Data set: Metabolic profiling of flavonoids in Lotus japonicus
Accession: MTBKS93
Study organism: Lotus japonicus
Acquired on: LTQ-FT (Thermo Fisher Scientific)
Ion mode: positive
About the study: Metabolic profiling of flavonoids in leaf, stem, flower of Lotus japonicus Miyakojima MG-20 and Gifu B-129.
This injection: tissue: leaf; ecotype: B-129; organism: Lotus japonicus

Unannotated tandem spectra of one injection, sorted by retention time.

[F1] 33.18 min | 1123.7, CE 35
high	1065.7, 1066.7, 1105.7
mid	994.6, 1067.7, 1106.7
low	995.5, 1037.8, 1107.8

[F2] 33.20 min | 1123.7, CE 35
high	1065.6, 1066.7, 1105.6
mid	994.6, 1067.7, 1106.7, 1107.8
low	995.5, 1037.8

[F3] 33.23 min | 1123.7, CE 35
high	1065.6, 1066.7, 1067.7, 1105.6
mid	994.6, 1106.7, 1107.8

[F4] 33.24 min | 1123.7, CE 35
high	1065.6, 1066.6, 1067.6, 1105.7
mid	994.5, 995.6, 1106.6, 1107.6
low	1037.6

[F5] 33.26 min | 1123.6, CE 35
high	1065.6, 1066.6, 1067.6, 1105.6
mid	994.6, 1106.6, 1107.5

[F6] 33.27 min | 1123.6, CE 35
high	1065.6, 1066.6, 1105.7
mid	994.6, 1067.7, 1106.7, 1107.8
low	995.6

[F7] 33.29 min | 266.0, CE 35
high	249.1

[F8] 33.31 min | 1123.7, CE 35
high	1065.6, 1066.6, 1067.7, 1105.6
mid	994.7, 1106.7
low	1037.6, 1107.7

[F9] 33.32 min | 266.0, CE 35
high	249.0

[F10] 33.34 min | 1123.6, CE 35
high	1065.6, 1066.7, 1105.7
mid	994.5, 1067.7, 1106.7, 1107.7

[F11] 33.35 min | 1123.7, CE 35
high	1065.6, 1066.6, 1105.6
mid	994.6, 1067.6, 1106.6, 1107.7
low	995.6

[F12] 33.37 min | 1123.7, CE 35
high	1065.6, 1066.7, 1105.7
mid	994.6, 1067.7, 1106.7
low	995.6

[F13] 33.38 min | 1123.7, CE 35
high	1065.6, 1066.6, 1105.6
mid	994.6, 995.6, 1067.6, 1106.6
low	1107.6

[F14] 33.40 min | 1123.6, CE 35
high	1065.7, 1066.6, 1067.6, 1105.7
mid	994.5, 995.5, 1106.7, 1107.7
low	1038.6

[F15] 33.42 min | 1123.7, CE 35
high	1065.7, 1066.7, 1105.6
mid	994.5, 1067.6, 1106.7, 1107.8
low	995.6

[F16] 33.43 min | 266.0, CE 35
high	249.0

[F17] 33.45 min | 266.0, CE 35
high	249.0

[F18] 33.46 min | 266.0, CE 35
high	249.1

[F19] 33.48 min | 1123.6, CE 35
high	1065.6, 1066.6, 1067.6, 1105.7
mid	994.6, 995.5, 1106.7, 1107.8

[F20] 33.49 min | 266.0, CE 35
high	249.0

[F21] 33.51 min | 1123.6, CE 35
high	1065.6, 1066.6, 1067.7, 1105.7
mid	994.6, 1106.7
low	995.6, 1095.6, 1107.8

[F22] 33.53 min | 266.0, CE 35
high	249.0

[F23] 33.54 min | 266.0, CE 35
high	249.1

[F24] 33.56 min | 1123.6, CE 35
high	1065.6, 1066.6, 1105.7
mid	994.6, 1067.7, 1106.7, 1107.8
low	995.6, 1037.7

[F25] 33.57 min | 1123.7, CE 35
high	1065.6, 1066.6
mid	994.6, 995.6, 1067.6, 1105.6, 1106.6, 1107.7
low	1095.7

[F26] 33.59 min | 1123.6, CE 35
high	1065.6, 1066.6, 1105.7
mid	994.6, 1067.7, 1106.7
low	995.6, 1107.7

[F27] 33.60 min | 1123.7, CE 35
high	1065.6, 1066.6, 1067.7, 1105.7
mid	994.6, 1106.7

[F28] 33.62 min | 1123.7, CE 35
high	1065.6, 1066.6, 1105.7
mid	994.6, 1067.7, 1106.6
low	1095.7

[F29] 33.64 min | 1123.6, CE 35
high	1065.6, 1066.6, 1105.6
mid	994.6, 1067.7, 1106.7
low	995.6, 1107.7

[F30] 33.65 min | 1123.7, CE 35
high	1065.6, 1066.6, 1067.6, 1105.6
mid	994.6, 995.6, 1106.6, 1107.7
low	1037.6, 1095.7

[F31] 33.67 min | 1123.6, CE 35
high	1065.6, 1066.6, 1105.6
mid	994.6, 1067.7, 1106.6
low	995.6, 1107.8

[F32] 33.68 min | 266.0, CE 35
high	249.0

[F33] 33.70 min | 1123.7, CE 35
high	1065.7, 1066.6, 1067.6, 1105.7
mid	994.6, 1106.7, 1107.7
low	995.6, 1037.6

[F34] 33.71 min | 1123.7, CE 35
high	1065.7, 1066.7, 1105.7
mid	994.6, 995.6, 1067.7, 1106.7, 1107.7

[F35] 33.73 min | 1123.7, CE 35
high	1065.6, 1066.6, 1105.6
mid	994.5, 1067.6, 1106.6, 1107.5
low	995.5, 1037.7, 1095.7

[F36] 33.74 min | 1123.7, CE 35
high	1065.6, 1066.6, 1105.7
mid	994.5, 1067.7, 1106.7
low	995.5, 1037.7, 1107.7

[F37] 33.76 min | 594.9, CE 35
high	287.1, 433.1
low	449.1

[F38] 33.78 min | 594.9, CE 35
high	287.1, 433.0

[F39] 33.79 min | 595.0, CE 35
high	287.2, 433.0

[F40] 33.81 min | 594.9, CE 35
high	287.1, 433.0
